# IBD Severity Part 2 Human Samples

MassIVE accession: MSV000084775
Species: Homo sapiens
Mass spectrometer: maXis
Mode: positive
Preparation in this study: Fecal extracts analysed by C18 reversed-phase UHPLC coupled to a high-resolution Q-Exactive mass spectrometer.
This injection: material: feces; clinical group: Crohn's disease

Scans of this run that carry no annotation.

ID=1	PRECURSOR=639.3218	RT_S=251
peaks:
168.1018 [0.077]
180.1034 [0.153]
181.1020 [0.058]
212.0663 [0.066]
224.0661 [0.091]
303.1633 [0.052]
343.1699 [0.046]
345.1570 [0.173]
389.1442 [0.557]
390.1525 [0.106]
391.1474 [0.048]
470.2374 [0.343]
471.2553 [0.114]
486.2448 [0.047]
493.2420 [0.045]
494.2249 [0.065]
508.2174 [0.075]
512.2037 [0.070]
514.2284 [1.000]
515.2308 [0.338]
519.2527 [0.047]
530.1820 [0.047]
595.3501 [0.217]
596.3579 [0.065]
617.3315 [0.089]
619.3210 [0.068]
637.3102 [0.101]
639.3149 [0.496]

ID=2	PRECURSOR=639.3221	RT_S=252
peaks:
180.1047 [0.293]
213.0506 [0.070]
275.1408 [0.089]
289.1903 [0.073]
292.1653 [0.078]
293.1849 [0.070]
305.1906 [0.096]
343.1642 [0.163]
345.1702 [0.108]
346.1670 [0.085]
355.2209 [0.074]
389.1440 [0.303]
390.1494 [0.207]
391.1641 [0.074]
466.2443 [0.084]
470.2484 [0.195]
471.2349 [0.081]
472.2265 [0.080]
514.2281 [1.000]
515.2260 [0.200]
516.2507 [0.166]
518.2560 [0.077]
525.1959 [0.078]
595.3405 [0.179]
596.3522 [0.103]
619.3040 [0.116]
636.3173 [0.121]
637.3209 [0.177]

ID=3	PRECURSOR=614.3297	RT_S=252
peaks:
180.1024 [1.000]
229.1517 [0.112]
281.1051 [0.115]
289.1550 [0.115]
293.1822 [0.099]
295.1692 [0.120]
303.1746 [0.223]
305.1856 [0.104]
308.1931 [0.120]
310.1463 [0.432]
327.1654 [0.157]
339.1985 [0.118]
347.1659 [0.219]
368.1644 [0.109]
383.1253 [0.107]
472.2364 [0.303]
473.2530 [0.197]
488.2464 [0.220]
492.2451 [0.676]
493.2499 [0.137]
527.1559 [0.105]
536.9272 [0.101]
580.3173 [0.130]
595.3467 [0.179]
597.3079 [0.134]
599.3080 [0.104]
611.3370 [0.399]
612.3318 [0.220]

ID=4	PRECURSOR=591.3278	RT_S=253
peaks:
126.0911 [0.025]
166.0857 [0.029]
180.1023 [0.036]
299.1380 [0.021]
343.1663 [0.052]
344.1737 [0.082]
345.1813 [0.504]
346.1841 [0.059]
466.2337 [0.064]
467.2357 [0.021]
468.2466 [0.040]
469.2543 [0.025]
470.2650 [1.000]
471.2674 [0.117]
589.3178 [0.033]

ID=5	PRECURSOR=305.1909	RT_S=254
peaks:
98.0977 [0.048]
109.1050 [0.054]
110.0951 [0.073]
120.0807 [0.185]
121.0861 [0.342]
124.0756 [0.047]
126.0935 [0.049]
131.0015 [0.098]
134.0964 [0.077]
136.0751 [0.046]
138.0906 [0.239]
149.0164 [0.083]
158.9267 [0.059]
162.0651 [0.049]
180.1028 [1.000]
181.1079 [0.068]
215.1198 [0.049]
290.2091 [0.083]

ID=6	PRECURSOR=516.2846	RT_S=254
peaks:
121.1039 [0.053]
126.0900 [0.113]
134.0964 [0.033]
159.1123 [0.030]
162.0935 [0.029]
162.1279 [0.069]
168.0993 [0.060]
180.1019 [0.727]
181.1076 [0.051]
182.0837 [0.034]
197.1304 [0.029]
203.0536 [0.048]
213.1223 [0.088]
224.0704 [0.038]
237.1353 [0.032]
300.0929 [0.027]
345.1788 [0.032]
372.0521 [0.032]
372.2627 [0.028]
389.1268 [0.034]
391.2227 [0.039]
396.3277 [0.250]
397.1745 [0.048]
397.3297 [0.127]
497.2761 [0.037]
498.3143 [0.028]
514.2885 [0.029]
516.2772 [1.000]

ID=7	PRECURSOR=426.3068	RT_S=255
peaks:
83.0859 [0.178]
107.0850 [0.078]
126.0933 [0.187]
128.0714 [0.385]
130.0634 [0.077]
134.0949 [0.102]
135.1188 [0.062]
158.0865 [0.058]
159.0926 [0.081]
161.1339 [0.230]
162.0944 [0.099]
180.1022 [1.000]
181.1031 [0.099]
206.0491 [0.072]
212.0693 [0.077]
225.0086 [0.061]
244.1368 [0.059]
257.1716 [0.094]
258.1655 [0.088]
260.1194 [0.068]
261.1206 [0.060]
273.2188 [0.059]
297.1429 [0.067]
319.1900 [0.058]
322.3074 [0.071]
331.1501 [0.067]
339.9336 [0.059]
381.7201 [0.061]

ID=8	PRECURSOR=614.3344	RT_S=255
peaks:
86.0951 [0.025]
116.1072 [0.095]
126.0926 [0.103]
142.9432 [0.025]
168.1041 [0.081]
180.1025 [1.000]
181.1068 [0.131]
206.0839 [0.023]
289.1451 [0.030]
292.1416 [0.069]
293.1899 [0.034]
299.1621 [0.026]
305.1847 [0.085]
308.1943 [0.058]
310.1484 [0.128]
343.1693 [0.042]
345.1499 [0.023]
347.1620 [0.027]
386.1891 [0.025]
468.2448 [0.027]
473.2398 [0.031]
474.2585 [0.024]
492.2497 [0.028]
505.1890 [0.023]
593.3290 [0.032]
611.3420 [0.040]
612.3040 [0.029]
612.3616 [0.040]

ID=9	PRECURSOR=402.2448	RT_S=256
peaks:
83.0859 [0.293]
108.0797 [0.064]
126.0915 [1.000]
127.0945 [0.045]
132.0813 [0.039]
148.1133 [0.044]
166.0868 [0.128]
167.0928 [0.065]
168.1022 [0.315]
169.1049 [0.055]
175.1241 [0.130]
180.1024 [0.364]
181.1052 [0.065]
195.1133 [0.163]
257.1286 [0.041]
259.1456 [0.092]
275.1746 [0.042]
293.1829 [0.063]
308.1802 [0.048]
325.1924 [0.070]
331.2093 [0.083]
339.6998 [0.039]
341.1832 [0.075]
374.2089 [0.136]
386.2080 [0.726]
387.2117 [0.206]
388.2246 [0.146]
389.2247 [0.044]

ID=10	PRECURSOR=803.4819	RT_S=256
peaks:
101.0498 [0.243]
180.1034 [0.806]
181.1028 [0.274]
235.9688 [0.338]
286.1376 [0.255]
293.1865 [0.289]
305.1913 [0.327]
373.1813 [0.274]
431.2305 [0.323]
455.1945 [0.224]
500.2557 [0.220]
503.3180 [0.255]
511.2875 [0.525]
512.2940 [0.247]
513.2104 [0.243]
558.7344 [0.251]
573.3231 [0.217]
594.3302 [0.350]
594.4594 [0.220]
639.2438 [0.308]
648.3384 [0.399]
678.3854 [1.000]
720.4097 [0.270]
801.3142 [0.262]
801.3901 [0.232]
801.4553 [0.259]

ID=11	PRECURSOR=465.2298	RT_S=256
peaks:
110.0682 [0.100]
133.1010 [0.060]
148.0733 [0.061]
150.0938 [0.067]
156.0776 [0.054]
161.1281 [0.055]
162.0907 [0.065]
166.0866 [0.135]
173.1331 [0.053]
180.1028 [0.338]
213.1056 [0.060]
244.0963 [0.059]
248.0947 [0.086]
260.1680 [0.072]
262.1018 [0.053]
266.1038 [0.307]
267.1037 [0.102]
290.1045 [0.182]
294.0956 [0.087]
299.1390 [0.053]
301.1529 [0.072]
308.1144 [0.135]
345.1456 [1.000]
398.1552 [0.061]
404.2878 [0.060]
420.2893 [0.109]
433.2027 [0.090]
462.2818 [0.053]

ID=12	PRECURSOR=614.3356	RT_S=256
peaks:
116.1064 [0.139]
126.0926 [0.058]
136.0743 [0.053]
166.0877 [0.039]
168.1032 [0.120]
180.1020 [1.000]
181.1025 [0.058]
183.1054 [0.038]
229.1657 [0.035]
275.1765 [0.037]
280.1502 [0.035]
281.1179 [0.055]
292.1372 [0.079]
303.1689 [0.038]
305.1841 [0.044]
306.1825 [0.040]
308.1988 [0.072]
310.1493 [0.250]
388.1953 [0.035]
408.2026 [0.036]
445.7120 [0.046]
457.1966 [0.045]
468.2534 [0.040]
469.2492 [0.039]
598.3000 [0.041]
611.2640 [0.046]
611.3552 [0.096]
612.3466 [0.047]

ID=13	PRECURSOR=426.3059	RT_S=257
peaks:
84.0833 [0.066]
107.0755 [0.046]
120.0802 [0.117]
126.0937 [0.066]
128.0695 [0.058]
132.0828 [0.102]
145.0991 [0.061]
159.0932 [0.101]
165.0917 [0.041]
170.0565 [0.077]
180.1005 [0.324]
186.0860 [0.045]
199.0832 [0.041]
209.0880 [0.073]
212.1304 [0.046]
226.1166 [0.083]
233.1664 [0.064]
240.1358 [0.047]
257.1313 [0.040]
258.1615 [0.044]
269.1268 [0.043]
272.2129 [0.056]
303.1438 [0.056]
344.1699 [0.045]
365.2288 [0.042]
371.2045 [0.057]
406.2689 [0.040]
426.2997 [1.000]

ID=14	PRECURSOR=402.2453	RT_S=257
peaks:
83.0847 [0.235]
108.0799 [0.053]
126.0917 [1.000]
127.0938 [0.053]
150.0916 [0.104]
166.0884 [0.092]
167.0951 [0.059]
168.1024 [0.305]
175.1216 [0.162]
180.1024 [0.385]
181.1043 [0.052]
195.1141 [0.154]
259.1178 [0.053]
259.1442 [0.083]
260.1441 [0.063]
276.1753 [0.051]
293.1876 [0.090]
294.1876 [0.056]
308.1765 [0.050]
325.1991 [0.069]
326.1923 [0.048]
331.2085 [0.167]
341.1822 [0.049]
374.2082 [0.138]
386.2052 [0.599]
387.2162 [0.111]
387.2561 [0.075]
388.2212 [0.135]

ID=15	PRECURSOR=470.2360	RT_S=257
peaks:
91.0545 [0.025]
105.0650 [0.025]
113.0828 [0.022]
126.0906 [0.042]
133.1011 [0.025]
166.0509 [0.028]
166.0825 [0.040]
168.1017 [0.052]
180.1023 [0.128]
189.1248 [0.025]
195.1223 [0.025]
203.0449 [0.022]
261.1520 [0.027]
284.1256 [0.038]
287.1510 [0.027]
291.1191 [0.026]
291.1827 [0.023]
295.2281 [0.029]
303.1734 [0.022]
317.1524 [0.031]
327.1366 [0.026]
345.1434 [1.000]
346.1495 [0.219]
347.1559 [0.025]
422.3019 [0.029]
429.2557 [0.049]
436.2361 [0.027]
468.3026 [0.058]

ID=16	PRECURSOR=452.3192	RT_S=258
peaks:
95.0593 [0.034]
107.0847 [0.028]
110.0708 [0.468]
111.0716 [0.029]
112.0867 [0.081]
113.0720 [0.027]
113.0924 [0.037]
121.0963 [0.027]
126.0904 [0.035]
128.0710 [0.149]
156.0767 [0.368]
166.0864 [0.032]
176.1550 [0.032]
180.1009 [0.125]
255.2078 [0.031]
256.2151 [0.041]
273.2208 [0.042]
274.2288 [0.051]
283.1422 [0.031]
406.3055 [0.299]
407.3087 [0.060]
408.3225 [0.028]
431.2350 [0.027]
431.3368 [1.000]
432.3380 [0.307]
433.3377 [0.059]
450.2941 [0.090]
452.3132 [0.636]

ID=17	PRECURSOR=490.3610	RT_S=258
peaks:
106.0672 [0.033]
115.0315 [0.035]
126.0889 [0.070]
128.0694 [0.193]
129.0737 [0.057]
130.0869 [0.035]
131.0830 [0.033]
137.0964 [0.038]
143.0804 [0.034]
151.1194 [0.048]
168.1028 [0.145]
180.1024 [0.320]
181.1055 [0.046]
194.1211 [0.038]
216.1040 [0.033]
268.0746 [0.032]
271.2080 [0.037]
297.1543 [0.034]
297.2210 [0.040]
324.1365 [0.032]
330.0993 [0.037]
367.1268 [0.032]
428.3132 [0.042]
454.3400 [0.051]
472.3402 [1.000]
473.2955 [0.040]
473.3439 [0.435]
474.3510 [0.040]

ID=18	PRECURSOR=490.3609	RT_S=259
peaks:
95.0868 [0.056]
100.0765 [0.097]
107.0881 [0.062]
108.0808 [0.047]
116.0780 [0.045]
126.0897 [0.093]
128.0704 [0.087]
141.0700 [0.054]
157.0981 [0.046]
165.0646 [0.051]
168.1009 [0.153]
180.1012 [0.381]
249.1643 [0.072]
288.1328 [0.056]
315.2173 [0.054]
324.1333 [0.048]
356.2345 [0.046]
367.1284 [0.071]
368.1331 [0.062]
372.1225 [0.052]
400.2136 [0.046]
414.3399 [0.058]
425.2071 [0.056]
429.2596 [0.048]
472.3430 [1.000]
473.3459 [0.294]
474.3557 [0.048]
475.3508 [0.045]

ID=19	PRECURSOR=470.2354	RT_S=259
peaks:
83.0848 [0.037]
126.0917 [0.033]
168.0997 [0.022]
180.1003 [0.131]
181.1060 [0.032]
267.1168 [0.026]
281.1677 [0.022]
317.1514 [0.025]
327.1327 [0.047]
345.1441 [1.000]
346.1469 [0.207]
347.1514 [0.037]
468.3152 [0.075]

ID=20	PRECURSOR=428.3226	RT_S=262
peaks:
100.0752 [0.267]
107.0862 [0.092]
112.0754 [0.095]
122.0990 [0.057]
128.0706 [0.384]
129.0742 [0.063]
136.1124 [0.055]
138.0933 [0.057]
147.1165 [0.052]
159.1162 [0.097]
161.1330 [0.212]
165.0922 [0.050]
168.1037 [0.059]
180.1014 [0.227]
201.1632 [0.054]
215.1799 [0.059]
255.2137 [0.234]
257.1614 [0.058]
271.2086 [0.095]
273.2224 [0.422]
274.2171 [0.060]
404.1993 [0.065]
410.3148 [0.054]
412.3252 [0.070]
414.3312 [0.051]
426.3130 [0.051]
426.3363 [0.065]
428.3180 [1.000]

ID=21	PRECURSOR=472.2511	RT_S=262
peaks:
83.0863 [0.318]
126.0892 [0.210]
130.0841 [0.102]
162.0945 [0.083]
166.0862 [0.147]
168.1022 [0.210]
180.1028 [0.555]
206.0799 [0.106]
213.1326 [0.091]
245.1390 [0.088]
269.1285 [0.250]
270.1305 [0.097]
280.0996 [0.082]
285.1310 [0.138]
286.1364 [0.151]
287.1379 [0.774]
327.1365 [0.088]
329.1528 [0.150]
330.1382 [0.226]
345.1454 [0.753]
346.1499 [0.280]
347.1596 [1.000]
348.1575 [0.090]
349.1631 [0.116]
412.2222 [0.519]
413.2258 [0.096]
454.2353 [0.091]
470.2540 [0.107]

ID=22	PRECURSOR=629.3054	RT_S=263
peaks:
166.0850 [0.085]
180.1021 [0.654]
181.1035 [0.113]
202.0832 [0.342]
204.0663 [0.268]
289.1515 [0.067]
303.1703 [0.691]
304.1729 [0.151]
305.1853 [0.082]
325.1526 [0.279]
326.1610 [0.067]
327.1320 [1.000]
328.1332 [0.152]
328.1667 [0.062]
329.1464 [0.318]
330.1548 [0.110]
335.1618 [0.066]
363.1547 [0.078]
377.1712 [0.409]
378.1760 [0.091]
466.2275 [0.111]
467.2308 [0.077]
484.2455 [0.170]
485.2450 [0.110]
502.2550 [0.492]
503.2575 [0.142]
591.3205 [0.086]
627.3353 [0.218]

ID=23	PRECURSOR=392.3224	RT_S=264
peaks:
81.0695 [0.427]
83.0863 [0.233]
91.0555 [0.221]
93.0707 [0.464]
95.0862 [0.584]
99.0437 [0.239]
105.0708 [0.289]
107.0852 [0.680]
109.1010 [0.507]
119.0859 [0.364]
121.1011 [0.634]
133.1020 [0.616]
135.1164 [0.653]
145.1022 [0.312]
147.1175 [1.000]
149.1327 [0.469]
159.1181 [0.361]
161.1324 [0.613]
163.1487 [0.630]
173.1314 [0.310]
175.1489 [0.304]
181.1229 [0.275]
187.1473 [0.263]
201.1647 [0.333]
207.1389 [0.317]
215.1802 [0.204]
247.1695 [0.265]
357.2786 [0.698]

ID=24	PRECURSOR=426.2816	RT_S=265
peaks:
83.0856 [0.073]
93.0735 [0.079]
156.0978 [0.079]
161.1338 [0.216]
162.0967 [0.056]
163.1174 [0.053]
166.0844 [0.085]
168.0995 [0.106]
169.1068 [0.078]
173.0165 [0.065]
178.0877 [0.058]
180.1016 [0.530]
210.1329 [0.075]
231.0902 [0.056]
241.1746 [0.085]
244.1327 [0.053]
252.9691 [0.060]
255.2059 [0.053]
271.1458 [0.067]
271.2080 [0.078]
282.1173 [0.060]
283.1803 [0.053]
301.1919 [1.000]
302.1912 [0.116]
353.1946 [0.053]
355.2538 [0.056]
410.3033 [0.056]
424.2808 [0.083]

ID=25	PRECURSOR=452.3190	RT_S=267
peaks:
81.0338 [0.065]
83.0609 [0.077]
83.0861 [0.063]
84.0806 [0.129]
93.0448 [0.072]
97.1006 [0.059]
107.0845 [0.106]
110.0717 [1.000]
111.0744 [0.074]
123.1162 [0.066]
125.0966 [0.076]
126.0904 [0.081]
128.0690 [0.059]
129.0707 [0.091]
130.0867 [0.066]
151.1122 [0.200]
156.0767 [0.543]
168.1023 [0.102]
180.1019 [0.316]
181.1032 [0.067]
194.1167 [0.069]
224.0621 [0.062]
404.2928 [0.223]
406.3076 [0.390]
407.3027 [0.108]
408.3202 [0.062]
450.2990 [0.108]
452.3132 [0.821]

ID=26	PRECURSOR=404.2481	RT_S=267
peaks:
83.0855 [0.097]
85.0629 [0.045]
126.0911 [0.288]
137.0961 [0.044]
150.0939 [0.110]
168.1029 [0.327]
180.1021 [1.000]
205.1264 [0.052]
211.1179 [0.158]
225.1326 [0.077]
231.1482 [0.063]
243.1377 [0.047]
260.1313 [0.058]
275.1578 [0.080]
293.1841 [0.228]
303.1740 [0.058]
307.2462 [0.060]
323.2419 [0.059]
335.2382 [0.084]
353.2426 [0.055]
369.2434 [0.076]
371.2538 [0.073]
386.2062 [0.051]
387.2549 [0.104]
388.2505 [0.046]
390.2150 [0.220]
391.2201 [0.069]
402.3389 [0.074]

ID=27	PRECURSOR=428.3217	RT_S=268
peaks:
81.0695 [0.082]
83.0861 [0.092]
105.0694 [0.121]
121.1016 [0.059]
126.0893 [0.089]
133.1020 [0.076]
134.0960 [0.075]
135.1177 [0.075]
136.0765 [1.000]
137.0804 [0.109]
138.0924 [0.218]
147.1181 [0.090]
148.0756 [0.080]
159.1166 [0.070]
161.1334 [0.655]
162.1378 [0.083]
180.1008 [0.235]
185.1349 [0.063]
202.0874 [0.134]
255.2114 [0.432]
273.2215 [0.363]
300.1318 [0.056]
329.1277 [0.062]
410.3037 [0.479]
411.3074 [0.120]
412.3165 [0.068]
414.3384 [0.057]
426.3032 [0.219]

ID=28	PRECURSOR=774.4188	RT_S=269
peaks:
86.0965 [0.151]
180.1016 [1.000]
181.1026 [0.235]
182.0950 [0.382]
206.0854 [0.105]
301.1579 [0.145]
303.1682 [0.286]
305.1867 [0.329]
306.1941 [0.127]
343.1750 [0.156]
347.1599 [0.108]
362.1372 [0.129]
468.2406 [0.148]
474.2715 [0.226]
475.2714 [0.157]
529.3014 [0.102]
595.3615 [0.114]
621.3462 [0.100]
633.3329 [0.200]
649.3210 [0.777]
650.3356 [0.307]
651.3491 [0.148]
758.4106 [0.127]
759.4205 [0.107]
771.4117 [0.148]
771.4543 [0.149]
772.4202 [0.292]
772.4793 [0.270]

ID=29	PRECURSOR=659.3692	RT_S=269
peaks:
126.0909 [0.174]
166.0857 [0.091]
180.1008 [0.150]
194.0821 [0.062]
206.0808 [0.075]
301.1550 [0.087]
303.1744 [0.151]
305.1908 [0.075]
359.1594 [0.089]
377.1709 [0.833]
378.1751 [0.212]
411.1723 [0.072]
433.1960 [0.072]
466.2362 [0.329]
467.2390 [0.087]
468.2445 [0.077]
484.2401 [0.215]
500.2390 [0.121]
501.2314 [0.074]
502.2542 [1.000]
503.2604 [0.290]
516.2281 [0.081]
519.2369 [0.078]
532.2631 [0.098]
591.3151 [0.240]
609.3308 [0.326]
610.3306 [0.107]
623.3043 [0.063]

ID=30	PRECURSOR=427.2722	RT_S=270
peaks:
100.0770 [0.214]
112.0760 [0.449]
124.1101 [0.163]
126.0900 [0.546]
136.0755 [0.896]
138.0927 [0.356]
140.1055 [0.199]
159.1164 [0.286]
161.1340 [0.935]
162.1317 [0.329]
163.1444 [0.180]
170.0580 [0.166]
173.1382 [0.238]
180.1020 [0.980]
208.0474 [0.180]
219.1149 [0.185]
227.1469 [0.276]
245.1514 [0.197]
255.2103 [0.401]
265.1693 [0.168]
268.1554 [0.195]
273.2189 [0.630]
303.1299 [0.396]
311.1202 [0.238]
355.2670 [0.421]
395.0539 [0.168]
410.3095 [0.721]
414.3373 [1.000]

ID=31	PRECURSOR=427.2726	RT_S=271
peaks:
84.0825 [0.146]
105.0685 [0.116]
112.0752 [0.419]
120.0773 [0.087]
126.0907 [0.125]
136.0756 [0.271]
138.0909 [0.083]
152.0710 [0.141]
161.1340 [0.348]
163.1109 [0.126]
168.1019 [0.124]
173.1364 [0.081]
180.1037 [0.454]
202.0845 [0.077]
224.0637 [0.078]
244.1009 [0.111]
246.0754 [0.090]
255.2095 [0.271]
271.2052 [0.172]
272.2080 [0.105]
273.2237 [0.160]
309.2630 [0.092]
355.2586 [0.114]
381.2768 [0.084]
410.3063 [0.118]
412.3214 [0.079]
414.3377 [1.000]
427.2708 [0.637]

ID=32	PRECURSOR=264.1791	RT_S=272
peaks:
70.0660 [0.106]
91.0548 [0.916]
103.0531 [0.177]
105.0702 [0.747]
115.0542 [0.501]
117.0697 [0.732]
118.0735 [0.104]
128.0638 [0.127]
129.0694 [0.317]
141.0711 [0.170]
155.0856 [0.291]
165.0695 [0.081]
178.0788 [0.610]
179.0862 [0.231]
180.0901 [0.080]
189.0708 [0.081]
190.0783 [0.157]
191.0855 [1.000]
192.0910 [0.365]
193.1006 [0.164]
202.0791 [0.095]
203.0860 [0.711]
204.0930 [0.608]
205.1004 [0.455]
217.1007 [0.329]
218.1083 [0.570]
219.1145 [0.105]
233.1334 [0.225]

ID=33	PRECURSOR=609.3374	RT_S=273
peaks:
124.0770 [0.063]
180.1021 [1.000]
181.1051 [0.151]
182.0828 [0.056]
287.1396 [0.038]
303.1701 [0.425]
304.1743 [0.070]
317.1475 [0.039]
361.1779 [0.022]
484.2435 [0.115]
485.2494 [0.041]

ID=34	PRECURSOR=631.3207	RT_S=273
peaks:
90.9765 [0.029]
126.0909 [0.044]
146.0590 [0.022]
168.1024 [0.025]
180.1004 [0.125]
181.1047 [0.022]
184.0954 [0.022]
202.0848 [0.202]
203.0833 [0.026]
204.0641 [0.074]
205.0680 [0.027]
281.1705 [0.022]
292.1748 [0.022]
303.1655 [0.025]
305.1797 [0.024]
311.1465 [0.026]
325.1525 [0.259]
326.1544 [0.061]
327.1281 [0.049]
327.1577 [0.028]
329.1475 [1.000]
330.1482 [0.173]
331.1596 [0.057]
469.2246 [0.038]
472.2305 [0.024]
484.2442 [0.023]
525.1984 [0.024]
629.2759 [0.038]

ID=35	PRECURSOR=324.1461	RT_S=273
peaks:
83.0851 [0.049]
120.0788 [0.053]
124.0778 [0.159]
131.0015 [0.061]
135.1175 [0.054]
168.1012 [0.065]
180.1011 [1.000]
181.1033 [0.175]
192.0323 [0.108]
210.0454 [0.157]
220.0276 [0.312]
222.0443 [0.065]
228.0499 [0.051]
238.0379 [0.215]
256.0480 [0.148]
258.0649 [0.121]

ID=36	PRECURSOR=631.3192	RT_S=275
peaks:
120.0825 [0.041]
126.0933 [0.046]
148.0732 [0.175]
180.1001 [0.219]
202.0832 [0.228]
204.0638 [0.161]
206.0818 [0.115]
292.1198 [0.044]
293.1884 [0.046]
313.1517 [0.038]
315.1699 [0.040]
325.1557 [0.097]
326.1569 [0.036]
327.1673 [0.148]
329.1484 [0.364]
330.1449 [0.058]
331.1639 [1.000]
332.1660 [0.058]
343.1665 [0.043]
345.1802 [0.039]
347.1794 [0.037]
348.1398 [0.043]
361.1765 [0.072]
377.1733 [0.041]
462.2010 [0.053]
468.1844 [0.038]
485.2468 [0.039]
486.2601 [0.068]

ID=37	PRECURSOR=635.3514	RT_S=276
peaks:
148.0742 [0.071]
180.1039 [0.139]
202.0838 [0.206]
203.0897 [0.049]
204.0641 [0.105]
206.0791 [0.093]
303.1729 [0.023]
327.1679 [0.162]
328.1745 [0.042]
329.1448 [0.088]
331.1626 [1.000]
332.1666 [0.166]
633.3305 [0.024]

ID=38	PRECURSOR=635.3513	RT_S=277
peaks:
148.0724 [0.051]
168.0996 [0.045]
180.1009 [0.223]
181.1084 [0.047]
202.0837 [0.330]
203.0824 [0.032]
204.0628 [0.048]
206.0831 [0.072]
238.1137 [0.028]
303.1640 [0.082]
314.1546 [0.026]
327.1669 [0.227]
328.1728 [0.057]
329.1500 [0.062]
331.1630 [1.000]
332.1642 [0.145]
333.1761 [0.028]
344.1725 [0.037]
347.1302 [0.032]
347.1585 [0.056]
348.1256 [0.043]
466.2141 [0.028]
467.2153 [0.027]
470.2798 [0.028]
510.1904 [0.048]
511.1492 [0.029]
587.2835 [0.035]
622.0233 [0.027]

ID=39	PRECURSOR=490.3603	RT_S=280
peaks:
100.0762 [0.038]
121.0645 [0.105]
121.1012 [0.034]
147.1172 [0.049]
156.1021 [0.036]
159.1183 [0.036]
161.0965 [0.063]
161.1328 [0.227]
162.1360 [0.038]
164.1077 [0.031]
165.0910 [0.067]
178.1232 [0.045]
179.1069 [0.028]
255.2113 [0.224]
256.2149 [0.038]
273.2216 [0.607]
274.2252 [0.126]
383.2946 [0.311]
384.2975 [0.090]
401.3056 [0.030]
412.3217 [0.353]
413.3239 [0.110]
430.3319 [1.000]
431.3355 [0.313]
432.3373 [0.048]
472.3413 [0.124]
473.3469 [0.051]
490.3534 [0.324]

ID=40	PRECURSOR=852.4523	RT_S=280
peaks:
129.0999 [0.022]
148.1158 [0.018]
159.0886 [0.028]
180.1050 [0.050]
243.1467 [0.032]
283.1468 [0.020]
305.1870 [0.033]
311.1409 [0.033]
424.2316 [0.032]
429.2246 [0.041]
436.1532 [0.018]
443.2310 [0.039]
561.2916 [0.022]
582.3069 [0.018]
610.3021 [0.040]
679.3171 [0.022]
689.3738 [0.020]
708.3289 [0.021]
724.3452 [0.017]
738.4036 [0.019]
741.3726 [0.021]
807.4182 [0.032]
824.4473 [0.023]
835.4076 [0.145]
836.4206 [0.090]
837.4148 [0.038]
849.4850 [0.027]
852.4414 [1.000]

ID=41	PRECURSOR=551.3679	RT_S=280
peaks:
84.0810 [0.034]
99.0452 [0.037]
126.0900 [0.256]
127.0970 [0.042]
150.0923 [0.035]
168.1005 [0.035]
180.1026 [0.221]
299.1751 [0.233]
300.1813 [0.466]
301.1905 [0.692]
302.1933 [0.112]
372.2059 [0.032]
424.2612 [0.066]
425.2618 [0.079]
426.2757 [1.000]
427.2778 [0.276]
428.2770 [0.112]
430.3315 [0.133]
431.3271 [0.036]
434.4522 [0.035]
443.2404 [0.039]
452.3141 [0.050]
461.2644 [0.050]
464.6642 [0.032]
536.3551 [0.093]
548.3303 [0.047]
548.3719 [0.033]
549.3472 [0.241]

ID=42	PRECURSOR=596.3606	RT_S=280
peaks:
126.0929 [0.036]
166.0854 [0.071]
168.1024 [0.062]
180.1026 [0.159]
181.1039 [0.030]
243.1419 [0.035]
282.1191 [0.030]
299.1815 [0.029]
300.1457 [0.052]
303.1690 [0.041]
327.1673 [0.029]
343.1694 [0.073]
344.1776 [0.069]
345.1802 [0.575]
346.1832 [0.127]
347.1440 [0.030]
437.1955 [0.031]
439.2422 [0.035]
456.2997 [0.031]
467.2365 [0.076]
468.2406 [0.210]
469.2507 [0.054]
470.2661 [1.000]
471.2676 [0.374]
472.2643 [0.087]
575.7536 [0.031]
593.3237 [0.206]
594.3638 [0.030]

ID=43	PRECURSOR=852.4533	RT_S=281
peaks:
159.0899 [0.213]
243.1426 [0.275]
303.1730 [0.197]
305.1808 [0.145]
311.1443 [0.161]
343.1736 [0.151]
414.2109 [0.143]
424.2210 [0.280]
425.2381 [0.182]
429.2197 [0.222]
437.1792 [0.151]
443.2241 [0.236]
542.2896 [0.143]
559.2695 [0.232]
583.2807 [0.155]
595.3499 [0.168]
610.2994 [0.251]
611.3219 [0.226]
617.3533 [0.164]
672.3445 [0.151]
687.3344 [0.147]
728.7200 [0.161]
808.4512 [0.143]
824.4493 [0.161]
834.4312 [0.337]
835.4213 [0.545]
836.4259 [1.000]
850.4628 [0.209]

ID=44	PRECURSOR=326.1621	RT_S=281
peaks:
120.0800 [0.052]
123.0420 [0.047]
135.1057 [0.057]
138.0991 [0.084]
162.0901 [0.048]
176.0361 [0.079]
180.1031 [1.000]
181.1069 [0.084]
206.0471 [0.055]
212.0612 [0.080]
222.0434 [0.447]
224.0583 [0.080]
226.0379 [0.072]
228.1154 [0.042]
231.0681 [0.047]
240.0536 [0.391]
241.0525 [0.057]
258.0671 [0.428]
259.0699 [0.044]
276.0703 [0.074]
280.2259 [0.060]
287.1310 [0.063]

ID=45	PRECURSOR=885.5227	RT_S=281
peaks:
180.1042 [0.162]
305.1863 [0.082]
343.1636 [0.057]
347.1519 [0.054]
426.2755 [0.048]
467.2390 [0.045]
468.2563 [0.045]
477.3452 [0.053]
533.3701 [0.062]
547.3185 [0.045]
589.3015 [0.107]
591.3171 [0.398]
592.3215 [0.184]
593.3301 [0.086]
595.3503 [0.073]
633.3206 [0.086]
720.2833 [0.046]
758.4064 [0.119]
759.4122 [0.105]
760.4238 [0.193]
761.4260 [0.108]
804.7861 [0.048]
868.4050 [0.045]
881.4161 [0.064]
881.4946 [0.122]
882.4805 [0.147]
883.3998 [0.053]
883.4940 [1.000]

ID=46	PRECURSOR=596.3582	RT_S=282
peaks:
126.0904 [0.082]
166.0871 [0.040]
180.1027 [0.330]
181.1059 [0.026]
229.1023 [0.026]
269.1080 [0.027]
285.1563 [0.026]
303.1103 [0.026]
303.1707 [0.050]
343.1590 [0.027]
344.1724 [0.090]
345.1806 [0.556]
346.1795 [0.054]
347.1748 [0.030]
351.1909 [0.036]
387.2082 [0.061]
422.2386 [0.026]
429.2422 [0.025]
454.2924 [0.027]
468.2377 [0.037]
469.2446 [0.032]
470.2668 [1.000]
471.2697 [0.281]
472.2664 [0.064]
544.1299 [0.030]
593.3351 [0.037]
594.3443 [0.062]
596.3497 [0.165]

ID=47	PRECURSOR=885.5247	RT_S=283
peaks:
163.0798 [0.035]
180.1016 [0.142]
305.1842 [0.067]
343.1640 [0.115]
468.2542 [0.153]
526.2168 [0.042]
553.2599 [0.036]
589.3121 [0.116]
591.3128 [0.176]
592.3163 [0.081]
593.3338 [0.201]
594.3318 [0.042]
595.3445 [0.037]
597.2544 [0.040]
615.2295 [0.034]
618.3320 [0.036]
635.3008 [0.034]
639.3257 [0.036]
693.5968 [0.042]
756.3981 [0.041]
758.4085 [0.072]
759.4090 [0.086]
760.4247 [0.251]
761.4240 [0.116]
881.3844 [0.036]
881.4738 [0.118]
882.4826 [0.143]
883.4984 [1.000]

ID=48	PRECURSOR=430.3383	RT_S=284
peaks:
84.0819 [0.057]
95.0843 [0.040]
105.0700 [0.042]
108.0819 [0.070]
112.0770 [0.248]
121.1011 [0.105]
126.0914 [0.049]
128.0713 [0.121]
131.0844 [0.066]
140.1070 [0.083]
141.1076 [0.046]
159.1169 [0.047]
161.1325 [0.218]
162.1269 [0.142]
166.0848 [0.040]
168.1030 [0.080]
180.1043 [0.107]
213.1638 [0.042]
224.0555 [0.049]
255.2108 [0.110]
271.2040 [0.147]
273.2217 [0.144]
299.2407 [0.056]
412.3213 [1.000]
413.3258 [0.353]
414.3348 [0.458]
415.3372 [0.081]
416.3445 [0.045]

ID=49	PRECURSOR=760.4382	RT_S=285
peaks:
126.0930 [0.024]
129.1044 [0.028]
180.1003 [0.124]
293.1856 [0.068]
303.1678 [0.030]
305.1900 [0.078]
343.1660 [1.000]
344.1683 [0.184]
379.2916 [0.023]
417.2796 [0.029]
437.1947 [0.023]
449.2963 [0.053]
453.1859 [0.024]
455.2313 [0.022]
456.2519 [0.124]
468.2493 [0.625]
469.1764 [0.023]
469.2474 [0.194]
541.2546 [0.024]
565.2349 [0.028]
595.2118 [0.025]
605.7465 [0.024]
635.3344 [0.056]
756.4454 [0.023]
757.3863 [0.037]
758.3691 [0.036]
758.4148 [0.058]
760.4315 [0.859]

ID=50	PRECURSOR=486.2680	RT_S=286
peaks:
83.0856 [0.059]
126.0908 [0.080]
140.0709 [0.023]
140.1069 [0.041]
166.0867 [0.025]
168.1022 [0.031]
180.1020 [0.133]
182.0821 [0.117]
273.1231 [0.061]
285.1249 [0.059]
286.1308 [0.042]
287.1386 [0.062]
301.1568 [0.089]
303.1736 [0.044]
329.1513 [0.072]
345.1450 [0.214]
346.1528 [0.243]
347.1577 [0.051]
359.1594 [0.105]
360.1660 [0.039]
361.1762 [0.481]
362.1797 [0.090]
426.2403 [0.079]
430.3305 [0.042]
470.3244 [0.035]
472.3419 [0.025]
484.3781 [0.040]
486.2612 [1.000]

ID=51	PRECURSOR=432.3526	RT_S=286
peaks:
84.0810 [0.064]
107.0863 [0.088]
108.0794 [0.050]
109.1025 [0.072]
112.0762 [0.244]
128.0712 [0.049]
140.1062 [0.112]
147.1166 [0.081]
149.1337 [0.048]
161.1331 [0.093]
162.1289 [0.148]
163.1285 [0.049]
168.0988 [0.083]
180.1007 [0.135]
215.1798 [0.081]
236.1360 [0.043]
255.2104 [0.065]
273.2221 [0.201]
274.2254 [0.040]
345.1797 [0.042]
394.3116 [0.055]
412.3218 [0.380]
413.3217 [0.143]
414.3372 [1.000]
415.3406 [0.208]
416.3406 [0.061]
430.3333 [0.276]
432.3468 [0.379]
